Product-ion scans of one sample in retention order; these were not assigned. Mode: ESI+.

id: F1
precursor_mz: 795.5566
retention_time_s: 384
masses: [306.299, 331.237, 346.230, 373.855, 376.836, 394.277, 405.180, 417.208, 422.329, 423.963, 467.187, 468.173, 472.299, 474.824, 477.813, 487.938, 495.149, 516.288, 539.217, 556.496, 561.857, 562.900, 585.063, 597.837, 601.292, 605.688, 667.654, 690.370, 704.372, 711.378, 716.990, 722.800, 733.337, 749.515, 778.879, 793.485]
heights: [647, 555, 647, 758, 999, 555, 721, 610, 610, 573, 592, 536, 684, 684, 684, 536, 869, 832, 518, 481, 610, 758, 814, 407, 536, 907, 610, 444, 573, 444, 555, 463, 555, 407, 777, 315]

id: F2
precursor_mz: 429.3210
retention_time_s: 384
masses: [109.094, 137.087, 138.986, 171.117, 177.107, 183.112, 186.049, 222.187, 242.934, 245.052, 245.947, 255.964, 261.155, 276.981, 292.200, 311.286, 311.291, 311.841, 311.950, 313.203, 321.093, 325.097, 327.884, 357.806, 367.334, 415.473, 424.205, 429.315]
heights: [86, 23, 70, 54, 43, 46, 66, 78, 57, 34, 66, 84, 98, 54, 68, 89, 70, 41, 20, 68, 57, 70, 62, 50, 68, 54, 14, 999]

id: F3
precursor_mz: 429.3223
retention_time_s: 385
masses: [142.064, 152.004, 172.863, 172.997, 183.101, 187.231, 200.955, 201.006, 211.100, 216.899, 218.044, 232.908, 244.308, 252.909, 257.213, 259.071, 261.129, 262.830, 269.235, 276.263, 280.894, 291.806, 292.200, 302.119, 305.227, 311.294, 330.187, 331.009, 349.180, 353.957, 362.213, 383.164, 388.257, 392.205, 427.269, 429.318]
heights: [85, 67, 81, 68, 52, 48, 89, 111, 87, 74, 74, 63, 107, 80, 67, 104, 68, 68, 87, 89, 67, 70, 107, 67, 54, 85, 74, 65, 57, 59, 76, 61, 59, 96, 80, 999]

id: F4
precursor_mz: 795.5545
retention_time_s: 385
masses: [133.080, 191.031, 225.971, 236.163, 239.965, 254.863, 276.918, 301.213, 331.125, 344.215, 349.865, 416.850, 421.745, 422.313, 427.935, 433.089, 451.841, 459.834, 466.160, 498.227, 565.112, 565.155, 575.856, 579.933, 586.682, 602.083, 616.750, 619.908, 697.753, 699.442, 737.034, 742.610, 747.016, 792.150, 793.612, 793.792]
heights: [782, 999, 977, 630, 673, 782, 760, 868, 933, 825, 608, 760, 933, 695, 673, 543, 912, 868, 695, 760, 933, 803, 565, 738, 716, 630, 673, 803, 760, 695, 586, 847, 738, 565, 673, 630]

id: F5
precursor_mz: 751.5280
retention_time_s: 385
masses: [215.121, 243.149, 271.146, 291.126, 295.205, 299.172, 304.883, 374.232, 393.906, 399.121, 404.872, 422.309, 423.058, 426.808, 428.224, 484.773, 501.070, 523.116, 524.620, 531.696, 544.095, 556.862, 614.957, 618.986, 665.049, 695.342, 696.350, 699.194, 705.958, 706.884, 707.540, 709.389, 711.261, 711.369, 739.484, 749.515]
heights: [379, 455, 366, 417, 430, 607, 582, 379, 468, 480, 531, 607, 506, 582, 506, 582, 531, 417, 468, 430, 468, 430, 417, 379, 594, 404, 480, 455, 366, 468, 493, 366, 455, 999, 442, 430]

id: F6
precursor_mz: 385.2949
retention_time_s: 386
masses: [127.036, 139.886, 140.916, 145.972, 160.039, 179.964, 195.942, 196.081, 202.117, 206.887, 213.920, 220.171, 239.106, 240.820, 266.145, 274.176, 309.197, 325.190, 361.274, 365.817, 367.189, 368.345]
heights: [999, 615, 865, 461, 768, 903, 845, 961, 845, 826, 653, 711, 865, 269, 768, 826, 673, 807, 538, 134, 231, 826]

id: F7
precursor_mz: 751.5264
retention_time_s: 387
masses: [177.115, 195.052, 220.922, 275.182, 293.191, 295.004, 329.223, 331.194, 343.229, 433.206, 434.234, 438.933, 450.496, 454.188, 455.827, 475.280, 484.392, 494.516, 512.992, 516.826, 547.387, 548.743, 569.260, 591.953, 597.652, 629.005, 643.706, 649.090, 664.716, 680.251, 686.537, 689.758, 709.373, 711.375, 712.369, 739.966]
heights: [666, 575, 650, 560, 545, 545, 530, 560, 620, 560, 650, 590, 741, 756, 545, 560, 772, 515, 530, 515, 635, 515, 575, 620, 530, 545, 847, 575, 515, 741, 605, 650, 832, 999, 681, 666]

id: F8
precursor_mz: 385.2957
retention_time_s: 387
masses: [109.102, 131.038, 145.021, 157.017, 178.049, 181.044, 188.861, 191.089, 195.873, 197.931, 237.055, 266.141, 267.924, 281.114, 287.156, 309.193, 314.783, 315.338, 316.885, 324.272, 327.131, 328.266, 328.364, 329.844, 357.874, 371.266, 373.282, 383.320, 385.291]
heights: [177, 168, 245, 168, 195, 209, 195, 218, 195, 209, 150, 127, 204, 154, 136, 164, 186, 259, 200, 218, 50, 182, 127, 177, 191, 150, 195, 109, 999]

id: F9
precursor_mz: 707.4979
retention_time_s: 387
masses: [106.037, 111.908, 133.085, 135.004, 185.100, 233.066, 277.001, 313.041, 329.129, 406.464, 440.047, 448.791, 470.165, 487.094, 501.859, 505.227, 513.546, 516.428, 525.283, 535.628, 544.513, 554.545, 572.089, 573.990, 590.502, 592.055, 599.045, 605.434, 609.270, 654.971, 680.833, 683.219, 699.247, 705.413, 705.699, 707.490]
heights: [20, 19, 31, 24, 19, 32, 21, 18, 23, 21, 20, 20, 24, 19, 21, 21, 19, 21, 32, 20, 23, 20, 20, 20, 22, 19, 21, 19, 26, 29, 20, 22, 22, 20, 23, 999]

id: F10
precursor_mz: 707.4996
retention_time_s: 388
masses: [120.979, 129.985, 177.116, 213.051, 250.176, 267.921, 271.153, 280.191, 301.141, 309.208, 310.210, 343.211, 352.854, 362.752, 362.979, 371.239, 413.865, 416.213, 432.386, 446.240, 479.438, 490.210, 519.586, 525.286, 533.033, 538.760, 577.750, 601.454, 612.759, 629.495, 637.465, 668.257, 674.988, 680.626, 697.055, 705.636]
heights: [961, 634, 596, 691, 788, 673, 807, 673, 845, 634, 653, 807, 807, 596, 653, 711, 768, 865, 653, 596, 653, 730, 653, 807, 576, 615, 596, 768, 865, 999, 730, 691, 557, 711, 596, 999]

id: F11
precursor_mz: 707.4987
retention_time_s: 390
masses: [129.989, 166.160, 223.141, 241.160, 242.076, 250.998, 267.182, 275.126, 301.259, 309.204, 333.727, 342.835, 351.778, 355.123, 361.195, 368.357, 372.886, 379.154, 379.185, 391.169, 421.328, 443.088, 445.294, 477.213, 482.296, 525.313, 546.345, 558.776, 562.811, 568.159, 585.872, 619.413, 621.445, 647.190, 692.254, 705.452]
heights: [782, 516, 632, 582, 699, 532, 616, 733, 733, 632, 566, 516, 683, 699, 582, 532, 599, 649, 999, 766, 549, 532, 516, 749, 649, 865, 733, 716, 566, 632, 733, 599, 566, 549, 882, 666]

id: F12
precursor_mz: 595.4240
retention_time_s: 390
masses: [133.084, 152.002, 166.838, 177.107, 186.899, 195.029, 215.089, 228.197, 259.052, 279.112, 281.167, 301.131, 305.245, 309.201, 310.210, 322.908, 326.905, 331.183, 348.203, 352.106, 369.347, 371.155, 372.156, 380.139, 390.327, 392.134, 403.188, 413.800, 416.257, 427.203, 427.944, 441.761, 458.776, 492.186, 557.318, 592.375]
heights: [469, 357, 540, 438, 387, 306, 285, 469, 347, 479, 428, 357, 408, 999, 438, 347, 449, 245, 347, 326, 265, 347, 347, 265, 408, 428, 377, 367, 500, 357, 336, 245, 540, 398, 459, 285]

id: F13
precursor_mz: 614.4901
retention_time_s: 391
masses: [117.094, 133.084, 134.081, 158.961, 183.233, 202.046, 270.933, 279.331, 284.179, 288.930, 293.679, 294.976, 296.750, 301.148, 307.987, 341.263, 343.831, 348.262, 357.144, 364.763, 368.365, 369.347, 373.944, 385.013, 406.837, 462.300, 470.743, 478.976, 501.003, 517.845, 536.821, 537.380, 543.116, 553.238, 569.906, 596.456]
heights: [384, 999, 519, 461, 461, 384, 317, 480, 384, 355, 327, 413, 403, 451, 365, 355, 336, 384, 307, 288, 317, 327, 307, 423, 317, 317, 403, 423, 259, 317, 423, 346, 423, 269, 269, 288]

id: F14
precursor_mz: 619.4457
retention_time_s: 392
masses: [127.036, 137.059, 155.023, 157.099, 190.902, 207.071, 208.212, 243.124, 246.903, 262.140, 269.134, 270.949, 302.161, 309.208, 311.895, 313.348, 341.102, 342.213, 377.184, 394.309, 420.998, 422.277, 428.463, 437.230, 437.688, 456.456, 467.304, 468.462, 468.678, 468.781, 500.768, 513.145, 548.534, 581.185, 610.455, 619.438]
heights: [62, 50, 48, 51, 36, 33, 41, 44, 47, 32, 42, 57, 46, 38, 38, 54, 44, 38, 33, 32, 36, 34, 35, 36, 38, 39, 41, 32, 34, 44, 35, 43, 34, 34, 34, 999]

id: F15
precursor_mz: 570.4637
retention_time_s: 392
masses: [89.060, 123.109, 133.084, 172.116, 174.963, 177.111, 195.124, 267.182, 285.170, 297.055, 308.173, 311.290, 311.312, 312.292, 314.300, 319.260, 340.172, 345.793, 347.168, 355.799, 365.882, 368.345, 369.347, 369.703, 371.228, 376.041, 453.302, 526.318, 545.964, 551.905, 557.276, 568.454]
heights: [293, 300, 999, 421, 421, 278, 240, 308, 360, 75, 240, 390, 413, 225, 195, 278, 173, 406, 293, 278, 173, 699, 368, 83, 398, 180, 270, 270, 323, 180, 218, 323]

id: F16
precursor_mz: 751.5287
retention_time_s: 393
masses: [124.952, 189.091, 224.937, 254.905, 285.184, 298.027, 302.185, 309.201, 319.093, 328.194, 377.242, 411.152, 424.058, 425.194, 436.177, 448.248, 467.390, 469.833, 488.198, 521.743, 536.421, 551.699, 576.937, 581.123, 587.599, 601.894, 658.241, 667.943, 709.365, 709.496, 710.385, 711.372, 712.374, 713.350, 749.281, 749.530]
heights: [434, 434, 565, 420, 539, 420, 394, 526, 420, 420, 473, 407, 486, 434, 565, 460, 420, 513, 605, 605, 473, 434, 447, 447, 618, 447, 565, 486, 946, 407, 539, 999, 407, 434, 407, 460]

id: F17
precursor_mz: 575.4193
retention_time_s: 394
masses: [117.090, 119.084, 135.090, 159.079, 192.939, 199.095, 239.159, 278.016, 280.787, 317.151, 319.185, 324.835, 343.229, 347.164, 364.152, 366.983, 374.206, 378.844, 382.779, 393.089, 393.204, 397.097, 405.738, 412.130, 414.452, 422.850, 429.156, 436.805, 469.216, 470.256, 493.556, 497.504, 513.862, 529.102, 573.590, 575.413]
heights: [16, 18, 16, 22, 17, 18, 17, 22, 17, 16, 18, 21, 20, 17, 17, 19, 19, 19, 18, 19, 31, 18, 20, 19, 19, 17, 16, 19, 17, 20, 23, 18, 17, 18, 22, 999]

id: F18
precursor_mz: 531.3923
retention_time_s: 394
masses: [57.021, 123.081, 133.101, 157.074, 171.221, 185.894, 194.882, 207.028, 247.122, 259.225, 260.862, 282.825, 287.686, 292.956, 324.893, 330.959, 338.280, 349.177, 349.207, 369.022, 382.203, 401.356, 403.464, 407.998, 415.855, 445.715, 461.535, 463.671, 483.241, 486.844, 494.653, 501.962, 515.456, 516.397, 527.611, 529.331]
heights: [549, 616, 699, 616, 782, 682, 999, 566, 516, 682, 666, 716, 749, 549, 616, 583, 599, 982, 866, 533, 599, 866, 766, 749, 716, 599, 616, 882, 733, 716, 633, 749, 749, 583, 699, 583]

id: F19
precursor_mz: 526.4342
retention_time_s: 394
masses: [133.085, 135.099, 174.093, 177.108, 177.129, 178.113, 179.102, 192.856, 197.965, 242.848, 250.941, 252.878, 257.127, 267.074, 297.876, 310.175, 315.183, 326.894, 327.229, 340.907, 342.198, 347.973, 349.188, 361.192, 371.176, 371.868, 372.122, 391.221, 399.782, 420.043, 427.183, 429.156, 441.205, 446.821, 462.010, 508.292]
heights: [913, 655, 568, 689, 999, 620, 637, 740, 740, 517, 568, 879, 517, 551, 517, 792, 500, 723, 879, 706, 844, 586, 775, 775, 879, 551, 947, 879, 568, 689, 655, 689, 603, 620, 551, 637]

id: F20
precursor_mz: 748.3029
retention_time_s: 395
masses: [103.059, 125.087, 128.956, 145.062, 149.096, 177.094, 190.090, 225.107, 248.121, 294.170, 302.188, 318.204, 323.039, 324.035, 387.226, 405.902, 425.136, 447.230, 550.404, 564.208, 576.190, 602.224, 603.239, 644.236, 645.272, 656.246, 660.270, 661.440, 688.267, 689.270, 690.276, 709.390, 710.371, 716.268, 717.270, 746.422]
heights: [252, 280, 229, 271, 411, 224, 238, 224, 224, 243, 233, 271, 556, 299, 233, 233, 243, 397, 229, 243, 224, 303, 350, 229, 229, 518, 261, 257, 509, 467, 275, 639, 289, 999, 378, 397]

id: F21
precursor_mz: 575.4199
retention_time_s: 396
masses: [90.905, 131.069, 169.089, 268.155, 301.141, 311.160, 311.205, 312.232, 318.168, 319.221, 359.147, 363.214, 394.222, 400.160, 460.923, 463.117, 465.751, 490.412, 491.108, 500.326, 503.054, 503.331, 524.510, 555.411, 561.346, 573.322, 575.413]
heights: [268, 252, 325, 357, 325, 357, 284, 268, 390, 252, 398, 235, 219, 187, 260, 276, 227, 398, 260, 187, 349, 179, 292, 479, 260, 211, 999]

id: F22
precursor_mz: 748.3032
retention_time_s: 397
masses: [151.070, 161.091, 175.068, 176.115, 181.081, 190.083, 207.097, 231.081, 233.110, 235.133, 236.105, 265.962, 323.034, 324.046, 325.160, 325.187, 360.215, 372.205, 388.092, 404.228, 408.057, 429.108, 432.252, 504.135, 570.651, 574.221, 656.249, 671.263, 688.270, 689.276, 709.383, 716.264, 717.269, 718.271, 720.284, 748.292]
heights: [152, 93, 70, 63, 75, 121, 66, 68, 72, 65, 69, 73, 110, 141, 118, 73, 63, 68, 70, 94, 66, 65, 59, 62, 59, 65, 167, 69, 254, 180, 83, 660, 222, 70, 103, 999]

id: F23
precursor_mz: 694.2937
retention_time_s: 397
masses: [109.063, 110.111, 117.068, 119.064, 123.078, 125.096, 134.916, 137.094, 151.076, 151.107, 153.093, 160.127, 161.093, 163.112, 179.098, 187.133, 189.088, 191.105, 199.108, 201.127, 219.131, 231.134, 241.150, 302.069, 305.160, 310.093, 315.190, 326.066, 340.078, 343.114, 352.091, 361.168, 367.085, 378.129, 379.099, 406.123]
heights: [843, 329, 458, 340, 692, 301, 346, 597, 999, 430, 340, 318, 703, 524, 653, 329, 340, 558, 480, 402, 419, 307, 307, 312, 352, 301, 419, 324, 686, 307, 474, 447, 340, 419, 463, 636]

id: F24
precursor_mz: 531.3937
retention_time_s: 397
masses: [76.925, 94.918, 105.010, 145.088, 147.116, 152.085, 172.084, 223.069, 242.156, 242.847, 250.181, 257.123, 277.209, 280.156, 281.183, 292.925, 298.057, 313.284, 315.221, 316.994, 323.229, 330.777, 345.200, 362.974, 366.235, 368.245, 371.158, 373.027, 399.157, 410.711, 431.471, 467.199, 487.348, 517.278, 529.362, 529.398]
heights: [999, 507, 446, 553, 553, 584, 753, 538, 814, 353, 430, 799, 584, 338, 492, 584, 615, 645, 645, 476, 538, 446, 661, 737, 584, 753, 676, 446, 369, 446, 353, 523, 630, 553, 569, 584]

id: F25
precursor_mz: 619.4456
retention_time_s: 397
masses: [121.081, 148.974, 192.942, 196.115, 206.006, 206.967, 208.125, 216.978, 227.124, 231.179, 252.868, 256.301, 281.133, 291.999, 326.181, 331.175, 395.257, 411.018, 412.496, 429.880, 436.309, 475.813, 502.041, 511.211, 517.287, 543.273, 553.396, 558.525, 560.352, 577.370, 590.394, 606.589, 608.841, 610.841]
heights: [491, 677, 610, 813, 813, 745, 779, 694, 610, 745, 660, 762, 474, 644, 559, 525, 390, 593, 423, 728, 373, 423, 559, 423, 457, 474, 491, 457, 728, 406, 559, 508, 491, 999]

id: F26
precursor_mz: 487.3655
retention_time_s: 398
masses: [119.079, 142.998, 156.884, 216.993, 217.022, 226.923, 261.006, 261.093, 263.811, 275.313, 279.926, 281.083, 302.811, 306.831, 330.096, 357.244, 365.127, 369.032, 378.909, 381.703, 400.215, 427.741, 479.061, 487.359]
heights: [81, 75, 97, 56, 28, 69, 103, 44, 134, 87, 87, 53, 106, 91, 97, 56, 72, 100, 59, 109, 87, 84, 72, 999]

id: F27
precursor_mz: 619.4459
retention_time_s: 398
masses: [123.041, 136.909, 142.090, 159.118, 161.133, 239.022, 243.946, 266.134, 272.931, 318.835, 333.242, 334.159, 337.098, 347.842, 354.683, 357.139, 359.169, 369.958, 379.707, 387.089, 409.816, 437.149, 442.128, 443.216, 451.226, 453.101, 486.325, 502.955, 524.067, 542.331, 558.134, 587.428, 601.784, 606.417, 612.106, 614.931]
heights: [758, 775, 396, 741, 586, 672, 655, 517, 344, 551, 586, 517, 293, 483, 413, 500, 500, 586, 689, 620, 465, 620, 723, 500, 568, 448, 793, 207, 379, 758, 999, 810, 861, 379, 189, 138]

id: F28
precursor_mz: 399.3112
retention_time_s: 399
masses: [67.921, 69.065, 104.925, 124.980, 150.811, 198.188, 206.043, 209.860, 210.126, 217.106, 221.037, 224.901, 225.130, 240.755, 247.165, 272.057, 279.916, 283.253, 301.061, 301.137, 307.986, 308.189, 340.002, 367.165, 376.236, 395.249]
heights: [647, 500, 278, 611, 592, 629, 740, 426, 592, 999, 573, 444, 832, 722, 777, 740, 666, 703, 611, 925, 204, 722, 592, 814, 537, 241]

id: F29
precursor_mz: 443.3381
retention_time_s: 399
masses: [127.887, 133.098, 147.116, 148.180, 178.086, 189.041, 214.913, 219.997, 221.105, 223.938, 227.088, 241.868, 252.102, 255.206, 264.759, 289.044, 293.010, 293.255, 307.114, 322.110, 327.213, 341.236, 342.992, 350.781, 394.000, 407.037, 426.293, 437.490, 437.861, 441.324]
heights: [727, 509, 782, 799, 691, 436, 600, 527, 454, 563, 545, 727, 745, 727, 999, 763, 818, 491, 708, 618, 563, 854, 563, 708, 945, 563, 436, 618, 436, 454]

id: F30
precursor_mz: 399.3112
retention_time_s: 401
masses: [120.854, 121.099, 134.997, 145.105, 155.015, 155.052, 170.087, 175.017, 178.027, 180.156, 184.884, 197.122, 198.001, 201.091, 215.118, 216.978, 217.103, 220.097, 221.028, 227.109, 239.891, 258.172, 261.093, 268.239, 279.218, 290.115, 291.126, 298.205, 311.283, 321.221, 330.205, 357.219, 368.349, 370.158, 382.217, 396.453]
heights: [616, 550, 650, 799, 583, 700, 866, 666, 816, 533, 633, 716, 566, 749, 516, 732, 999, 616, 600, 583, 633, 583, 683, 650, 882, 683, 666, 516, 683, 633, 650, 700, 700, 616, 583, 749]

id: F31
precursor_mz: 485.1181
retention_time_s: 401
masses: [51.040, 129.133, 160.107, 212.855, 222.858, 307.208, 315.787, 321.246, 323.186, 345.219, 413.119, 437.320, 451.223, 483.306, 483.363, 485.119]
heights: [508, 475, 720, 753, 639, 557, 590, 508, 262, 491, 606, 999, 262, 491, 459, 639]

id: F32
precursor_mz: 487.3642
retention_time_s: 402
masses: [117.117, 130.046, 172.865, 210.106, 213.114, 219.212, 247.068, 273.171, 273.339, 287.206, 296.228, 311.254, 323.204, 353.781, 373.912, 378.742, 399.204, 415.023, 421.062, 421.658, 422.672, 434.220, 458.430, 462.886, 474.498, 479.341, 485.111, 485.706]
heights: [489, 693, 775, 714, 489, 755, 612, 693, 856, 448, 734, 489, 897, 856, 693, 877, 326, 489, 530, 836, 999, 612, 591, 387, 551, 428, 612, 448]

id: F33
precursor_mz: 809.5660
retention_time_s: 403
masses: [107.966, 207.041, 228.912, 305.167, 309.203, 335.215, 356.290, 359.143, 369.193, 385.188, 406.804, 441.383, 471.274, 473.844, 522.165, 525.914, 534.752, 537.392, 538.403, 542.572, 552.422, 554.384, 570.703, 599.126, 625.723, 629.718, 655.718, 684.055, 684.472, 687.031, 701.622, 711.303, 750.146, 752.279, 761.934, 767.339]
heights: [641, 773, 584, 811, 603, 434, 660, 547, 603, 961, 999, 829, 792, 679, 547, 754, 547, 848, 773, 565, 452, 377, 622, 565, 660, 660, 415, 452, 490, 528, 434, 679, 660, 697, 565, 528]

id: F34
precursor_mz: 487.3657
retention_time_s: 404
masses: [116.962, 137.126, 158.960, 161.128, 179.198, 182.891, 184.891, 232.170, 237.140, 248.258, 250.969, 254.265, 275.234, 304.980, 309.757, 321.814, 344.059, 344.838, 385.196, 403.159, 419.185, 421.319, 425.743, 427.383, 462.423, 465.295, 485.171, 485.278, 487.360]
heights: [181, 148, 137, 163, 166, 111, 152, 159, 126, 81, 189, 133, 144, 111, 163, 174, 48, 41, 122, 133, 115, 130, 41, 70, 107, 70, 181, 133, 999]

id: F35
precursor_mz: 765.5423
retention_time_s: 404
masses: [175.023, 176.134, 178.110, 178.995, 249.147, 284.810, 328.154, 367.169, 368.184, 374.031, 374.914, 379.207, 399.252, 408.697, 417.825, 421.254, 455.286, 462.719, 482.330, 511.301, 524.678, 545.632, 552.932, 556.688, 598.011, 599.487, 603.412, 636.017, 639.490, 645.044, 694.821, 745.802, 747.548, 755.454, 763.391, 765.531]
heights: [62, 79, 57, 81, 67, 59, 54, 44, 59, 52, 44, 72, 57, 44, 66, 57, 76, 52, 54, 47, 45, 44, 69, 71, 45, 45, 54, 50, 54, 76, 64, 54, 49, 50, 64, 999]

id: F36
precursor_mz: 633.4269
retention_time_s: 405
masses: [174.092, 186.894, 213.844, 226.947, 226.980, 249.933, 302.821, 329.146, 363.274, 366.772, 368.165, 373.851, 380.340, 410.832, 425.152, 446.230, 452.005, 457.506, 458.328, 476.073, 506.282, 551.819, 565.329, 587.399, 588.398, 591.125, 617.486, 631.427, 631.462]
heights: [603, 587, 555, 587, 730, 396, 412, 270, 444, 587, 809, 428, 698, 714, 936, 523, 238, 999, 825, 618, 396, 412, 523, 444, 460, 650, 587, 571, 682]

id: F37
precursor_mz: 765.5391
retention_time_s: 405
masses: [213.004, 217.146, 221.882, 226.130, 259.142, 285.109, 301.863, 313.172, 320.805, 354.842, 359.853, 374.290, 423.242, 447.022, 469.764, 493.175, 495.250, 497.374, 500.723, 505.831, 507.914, 520.661, 526.244, 538.386, 539.398, 553.397, 565.803, 570.685, 631.398, 643.711, 667.155, 686.057, 686.453, 711.331, 763.447, 764.013]
heights: [791, 678, 509, 867, 641, 773, 603, 829, 584, 942, 660, 509, 509, 603, 810, 509, 660, 678, 509, 641, 509, 622, 641, 678, 716, 528, 622, 641, 999, 528, 697, 622, 641, 547, 528, 660]

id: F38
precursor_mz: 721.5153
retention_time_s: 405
masses: [160.147, 184.880, 233.112, 257.897, 262.127, 279.222, 284.206, 303.137, 303.845, 341.230, 346.797, 355.273, 361.320, 372.221, 378.801, 385.243, 429.052, 434.258, 469.289, 481.256, 503.215, 519.050, 538.399, 541.290, 551.493, 565.704, 577.333, 629.334, 635.476, 642.611, 683.708, 699.015, 708.631, 712.175, 717.832, 719.486]
heights: [914, 593, 593, 593, 931, 491, 491, 762, 830, 542, 644, 644, 694, 678, 491, 542, 559, 898, 999, 559, 576, 644, 491, 779, 576, 474, 779, 508, 440, 423, 711, 508, 559, 644, 474, 593]

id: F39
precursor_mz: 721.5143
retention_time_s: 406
masses: [50.932, 128.947, 133.979, 149.093, 155.067, 160.873, 208.091, 257.136, 315.999, 343.236, 360.881, 393.202, 400.227, 411.164, 422.210, 471.084, 475.093, 481.260, 520.084, 528.442, 542.174, 569.682, 585.010, 607.698, 624.569, 629.244, 642.903, 654.313, 656.886, 674.356, 677.435, 683.447, 702.445, 710.608, 715.828, 719.251]
heights: [661, 569, 738, 784, 707, 645, 999, 784, 584, 615, 692, 584, 600, 615, 630, 953, 722, 630, 769, 630, 677, 707, 707, 846, 645, 677, 645, 861, 815, 661, 876, 615, 584, 707, 799, 677]

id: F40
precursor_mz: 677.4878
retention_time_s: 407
masses: [135.087, 158.958, 179.083, 191.080, 233.063, 248.130, 270.909, 271.021, 274.891, 297.937, 311.237, 312.161, 320.102, 343.218, 358.224, 372.978, 395.178, 396.251, 399.686, 422.865, 450.386, 458.695, 476.891, 480.309, 481.247, 481.282, 499.160, 502.385, 546.018, 550.049, 554.380, 607.393, 618.535, 646.228, 648.202, 672.961]
heights: [999, 915, 811, 624, 832, 583, 687, 811, 624, 707, 603, 687, 749, 957, 624, 770, 728, 645, 936, 666, 728, 687, 749, 666, 645, 874, 666, 624, 707, 624, 978, 666, 645, 728, 895, 687]

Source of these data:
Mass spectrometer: maXis
Run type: standard
Dose: 10 µM
Extract: methanol
Data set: NIH Pharmacologically Active Library
MassIVE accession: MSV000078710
